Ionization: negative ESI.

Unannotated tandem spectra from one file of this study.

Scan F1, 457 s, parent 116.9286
dominant	116.9286
minor	113.9262,114.9341

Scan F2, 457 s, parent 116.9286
dominant	116.9287
intermediate	73.0295,99.9258

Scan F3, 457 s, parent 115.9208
dominant	99.9258,115.9208

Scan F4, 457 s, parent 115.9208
dominant	99.9259,115.9209

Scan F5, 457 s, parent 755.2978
dominant	755.2979

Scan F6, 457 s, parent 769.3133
dominant	668.2171,700.2435
intermediate	202.0788,493.1408,506.1477,613.1607,625.1620,669.2207,701.2476,769.3146

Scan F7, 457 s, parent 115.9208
dominant	115.9208
intermediate	99.9257

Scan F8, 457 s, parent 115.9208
dominant	115.9208

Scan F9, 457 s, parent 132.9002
dominant	132.9003
intermediate	115.9208

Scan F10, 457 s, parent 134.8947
dominant	134.8948
minor	134.8679,134.9158,134.9220,134.9392,135.0425

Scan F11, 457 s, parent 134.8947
dominant	134.8949
intermediate	134.8670
minor	135.0424

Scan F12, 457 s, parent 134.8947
dominant	134.8948
intermediate	134.8667
minor	135.0424

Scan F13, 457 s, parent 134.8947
dominant	134.8949
intermediate	134.8663
minor	135.0425

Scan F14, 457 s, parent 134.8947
dominant	134.8948
intermediate	134.8661,135.0424

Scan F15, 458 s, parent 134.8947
dominant	134.8947
intermediate	115.9208
minor	113.9262,116.9211,117.9287,118.9270,132.9003

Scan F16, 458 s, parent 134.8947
dominant	134.8949
minor	99.9258

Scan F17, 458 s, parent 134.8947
dominant	134.8949
minor	66.0097,99.9258

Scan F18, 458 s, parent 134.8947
dominant	134.8949
minor	99.9258

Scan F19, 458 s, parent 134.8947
dominant	134.8949
minor	134.8679,134.9160,134.9218,134.9393

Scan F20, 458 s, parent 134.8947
dominant	134.8950
minor	99.9263

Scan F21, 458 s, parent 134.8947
dominant	134.8948
minor	134.8676,134.9158,135.0427

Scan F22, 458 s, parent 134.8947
dominant	134.8949
intermediate	134.8671
minor	135.0426

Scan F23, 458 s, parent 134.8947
dominant	134.8948
intermediate	134.8669
minor	135.0428

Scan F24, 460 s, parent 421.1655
dominant	421.1655

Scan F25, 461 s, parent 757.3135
dominant	757.3135

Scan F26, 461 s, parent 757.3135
dominant	147.0327,362.1271
intermediate	318.1136,333.1250,653.2299

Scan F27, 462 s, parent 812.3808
dominant	812.3808

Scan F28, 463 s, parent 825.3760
dominant	825.3759

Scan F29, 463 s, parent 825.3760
dominant	465.1466,659.2417,687.2366
intermediate	175.0280,175.0768,202.0788,323.1173,334.1088,351.1403,641.2315,669.2271,688.2401

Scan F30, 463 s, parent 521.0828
dominant	299.0266
intermediate	225.0076,282.9952

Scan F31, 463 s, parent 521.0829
dominant	299.0263
intermediate	225.0074,282.9947

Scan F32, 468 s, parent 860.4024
dominant	860.4023

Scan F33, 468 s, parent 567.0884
dominant	299.0264
intermediate	282.9949

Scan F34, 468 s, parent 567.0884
dominant	299.0264
intermediate	202.0788,225.0076,282.9952

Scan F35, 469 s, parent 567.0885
dominant	567.0885

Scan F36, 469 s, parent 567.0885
dominant	299.0266
intermediate	202.0788,225.0075,282.9952

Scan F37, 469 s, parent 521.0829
dominant	521.0829

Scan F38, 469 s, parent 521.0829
dominant	299.0267
intermediate	202.0788,225.0077,282.9953

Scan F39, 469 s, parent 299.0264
dominant	299.0264

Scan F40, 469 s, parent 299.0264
dominant	253.2539,299.0267
intermediate	202.0788,282.9956
minor	203.0823

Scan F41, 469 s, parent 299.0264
dominant	299.0267
intermediate	282.9952
minor	150.9888

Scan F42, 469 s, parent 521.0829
dominant	299.0266
intermediate	225.0076,282.9950,300.0266
minor	165.0407

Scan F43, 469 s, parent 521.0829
dominant	299.0264
intermediate	202.0788,225.0076,282.9949

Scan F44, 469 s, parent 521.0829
dominant	299.0264
intermediate	225.0076,282.9951

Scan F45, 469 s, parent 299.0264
dominant	202.0788,253.2539,299.0269
intermediate	203.0819,282.9960

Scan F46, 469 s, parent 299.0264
dominant	282.9949,299.0264
intermediate	202.0788
minor	150.9889

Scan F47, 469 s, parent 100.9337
dominant	73.0294,100.9335
intermediate	55.0189,59.0138,71.0137

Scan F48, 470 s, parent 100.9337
dominant	73.0295,100.9336
intermediate	59.0139,71.0139

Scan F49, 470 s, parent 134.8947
dominant	134.8948
minor	99.9258

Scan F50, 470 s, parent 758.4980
dominant	758.4979

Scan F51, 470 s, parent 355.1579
dominant	355.1583
intermediate	99.9259,115.9209,116.9287
minor	202.0788

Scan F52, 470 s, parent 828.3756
dominant	175.0276,176.0355,690.2378,759.3053
intermediate	646.2454,768.5552

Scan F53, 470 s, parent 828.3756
dominant	175.0276,325.1082,349.0950,363.1113,690.2353

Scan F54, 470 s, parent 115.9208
dominant	115.9208
intermediate	99.9258

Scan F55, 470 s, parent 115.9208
dominant	99.9258,115.9208

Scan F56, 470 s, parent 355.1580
dominant	355.1582
intermediate	99.9259,115.9208,116.9286
minor	100.9336,202.0788

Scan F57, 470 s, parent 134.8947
dominant	134.8949
minor	134.8680,134.9158,134.9220

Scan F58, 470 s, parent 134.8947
dominant	134.8949
intermediate	134.8659
minor	135.0424

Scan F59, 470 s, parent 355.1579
dominant	115.9208,134.8947,136.8917,355.1580
intermediate	116.9209,132.9002,135.8948,144.9235

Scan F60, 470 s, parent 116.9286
dominant	116.9286
intermediate	113.9263,114.9342

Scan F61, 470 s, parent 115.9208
dominant	115.9207
minor	99.9258

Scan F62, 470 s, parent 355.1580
dominant	355.1580
intermediate	99.9258,115.9207,116.9286,202.0788

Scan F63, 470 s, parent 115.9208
dominant	115.9208
minor	99.9257

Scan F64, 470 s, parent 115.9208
dominant	115.9208
minor	99.9259

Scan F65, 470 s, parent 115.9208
dominant	115.9208

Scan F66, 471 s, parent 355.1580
dominant	116.9286,355.1579

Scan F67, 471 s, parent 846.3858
dominant	846.3854

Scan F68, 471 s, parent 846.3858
dominant	175.0274,176.0352,257.0453,300.0513,369.1213,438.1918

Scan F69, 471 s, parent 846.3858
dominant	175.0266,176.0344,300.0498,369.1198,438.1897

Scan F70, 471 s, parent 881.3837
dominant	881.3835
intermediate	880.3864

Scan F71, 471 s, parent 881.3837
dominant	175.0274,766.3069,835.3772
intermediate	506.1780,520.1939,767.3087

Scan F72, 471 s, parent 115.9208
dominant	115.9208
minor	113.9263

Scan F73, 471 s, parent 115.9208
dominant	115.9208
minor	99.9258

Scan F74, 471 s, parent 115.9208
dominant	115.9208
minor	99.9257
